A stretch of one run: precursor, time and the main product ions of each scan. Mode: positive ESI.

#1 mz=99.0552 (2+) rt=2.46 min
strong (>30%): 99.0553
medium (5-30%): 56.0498 57.0450 58.0290 58.0654 72.0444 82.0480 82.0651
weak (<5%): 54.0341 55.0374 71.0492 71.0605 81.0697 114.2295

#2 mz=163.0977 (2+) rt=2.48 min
strong (>30%): 54.0342 81.0447 122.0712 163.0977
medium (5-30%): 55.0545 57.0702 89.0597 95.0603 136.0868 140.0817
weak (<5%): 101.0960 107.0702 122.0476 123.0789

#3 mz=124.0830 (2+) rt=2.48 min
strong (>30%): 124.0869
weak (<5%): 81.0446 82.0525 83.0240 83.0558 83.0603 91.6216 97.0759 107.0604

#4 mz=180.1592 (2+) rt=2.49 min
strong (>30%): 56.0133 137.0822 138.0855 139.0976 163.0978
medium (5-30%): 97.0396 98.0599 113.3070 120.0807 138.0780 138.0910 138.1029 152.1069 199.3435

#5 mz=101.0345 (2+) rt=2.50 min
strong (>30%): 59.0606
medium (5-30%): 55.0545 57.0702 60.0446 101.0346
weak (<5%): 53.0026 56.0498 58.0290 83.0603 84.0682

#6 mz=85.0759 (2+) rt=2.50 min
strong (>30%): 68.0496 85.0760
medium (5-30%): 56.0498 57.0450 58.0654

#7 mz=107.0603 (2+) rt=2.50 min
strong (>30%): 66.0339
medium (5-30%): 89.0597 107.0603
weak (<5%): 53.0026 56.0498 63.0442 79.0542 80.0495 91.0543 109.0648

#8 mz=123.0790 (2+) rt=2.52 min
strong (>30%): 82.0526
medium (5-30%): 123.0791

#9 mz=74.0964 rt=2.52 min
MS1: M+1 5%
strong (>30%): 74.0964
weak (<5%): 74.0600

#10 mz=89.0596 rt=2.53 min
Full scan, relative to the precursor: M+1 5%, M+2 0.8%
strong (>30%): 89.0597
medium (5-30%): 58.0290 71.0685 72.0444

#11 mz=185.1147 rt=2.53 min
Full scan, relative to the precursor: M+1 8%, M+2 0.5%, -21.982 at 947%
strong (>30%): 185.1149
weak (<5%): 55.0544 59.0606 69.0699 72.0444 72.0807 93.0698 95.0855 97.0647 114.0914 123.1170 136.8790 143.0561 168.1105

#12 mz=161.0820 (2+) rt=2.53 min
strong (>30%): 93.0447 120.0556 161.0822
medium (5-30%): 54.0342 68.0496 79.0291 95.0604 96.0443 119.0605 121.0634 134.0713
weak (<5%): 92.0494 111.0554 135.0664

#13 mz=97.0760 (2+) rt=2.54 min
strong (>30%): 56.0498 97.0760
medium (5-30%): 68.0496 70.0652 80.0495 82.0526
weak (<5%): 54.0341 55.0546 56.0134 57.0576 69.0448 69.0700

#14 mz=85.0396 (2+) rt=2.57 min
strong (>30%): 85.0396
medium (5-30%): 68.0495
weak (<5%): 50.6787 55.6728 56.0498 57.0450 59.1759 62.0483 79.3864 87.8567 94.3065

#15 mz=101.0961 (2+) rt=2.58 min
strong (>30%): 59.0606
medium (5-30%): 55.0545 57.0702 60.0446
weak (<5%): 53.0025 56.0498 58.0290 83.0603 84.0682

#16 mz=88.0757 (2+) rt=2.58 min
strong (>30%): 88.0757
medium (5-30%): 70.0652
weak (<5%): 56.0498 60.0446 71.0492 72.9980

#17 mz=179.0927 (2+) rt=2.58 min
strong (>30%): 137.0822
medium (5-30%): 56.0134 95.0604 97.0396 179.0927
weak (<5%): 68.0496 96.0555 97.0760 110.0713 120.0555 136.0870 138.0664 138.1026 161.0822

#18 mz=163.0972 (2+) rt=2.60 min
strong (>30%): 54.0342 57.0702 81.0447 89.0597 122.0713 163.0978
medium (5-30%): 55.0546 82.0525 95.0602 101.0961 107.0703 123.0790 136.0869 140.0818

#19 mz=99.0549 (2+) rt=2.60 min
strong (>30%): 58.0290 99.0553
medium (5-30%): 56.0498 57.0450 58.0654 72.0444 82.0480 82.0651
weak (<5%): 54.0342 58.0528 71.0604 81.0447 81.0699 82.0417

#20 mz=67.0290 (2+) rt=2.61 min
strong (>30%): 67.0292
weak (<5%): 50.0122

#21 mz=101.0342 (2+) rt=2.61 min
strong (>30%): 57.0702 59.0606
medium (5-30%): 55.0546 60.0446 101.0345
weak (<5%): 53.0025 56.0498 58.0290

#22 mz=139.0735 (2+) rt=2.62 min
strong (>30%): 98.0475
medium (5-30%): 56.0498 57.0212 58.0290 68.9972 81.0446 97.0650 97.0760 98.0712 111.0077 121.1012 122.0713 139.0744
weak (<5%): 93.0699

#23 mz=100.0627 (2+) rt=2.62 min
strong (>30%): 58.0528 72.0682 83.0240
medium (5-30%): 55.0546 56.0497 57.0450 58.0290 58.0402 58.0654 59.0606 82.0651 83.0603 83.0855 85.0395

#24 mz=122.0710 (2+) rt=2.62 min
strong (>30%): 122.0712
medium (5-30%): 54.0341 81.0447 82.0525 95.0603
weak (<5%): 58.0290 62.9292 68.0495 81.0209 94.0525 96.0443 105.0447 107.0477

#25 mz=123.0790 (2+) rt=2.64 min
strong (>30%): 82.0525
medium (5-30%): 123.0797
weak (<5%): 65.8986 77.7651 91.6229 95.4931 96.4740 104.1954 106.8288 107.8988 109.3212 135.0164 136.8876

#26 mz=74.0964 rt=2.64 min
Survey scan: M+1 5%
strong (>30%): 74.0964
weak (<5%): 56.0498

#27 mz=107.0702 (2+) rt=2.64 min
strong (>30%): 66.0340
medium (5-30%): 80.0495 89.0597
weak (<5%): 56.0498 63.0443 91.0542

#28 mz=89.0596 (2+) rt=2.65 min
strong (>30%): 89.0597
medium (5-30%): 58.0290 72.0444
weak (<5%): 50.1466 52.6992 55.6883 58.8050 59.0470 60.7205 60.8920 63.6813 64.5769 67.6319 84.2685

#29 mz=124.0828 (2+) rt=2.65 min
strong (>30%): 83.0560 83.0604
medium (5-30%): 73.8410 81.0447 82.0526 83.0240

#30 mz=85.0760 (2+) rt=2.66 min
strong (>30%): 68.0496 85.0760
medium (5-30%): 57.0450
weak (<5%): 56.0498 58.0654 91.6216

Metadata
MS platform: Thermo Exactive Plus Orbitrap
Run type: blank
Method: HILIC, positive mode
Dataset: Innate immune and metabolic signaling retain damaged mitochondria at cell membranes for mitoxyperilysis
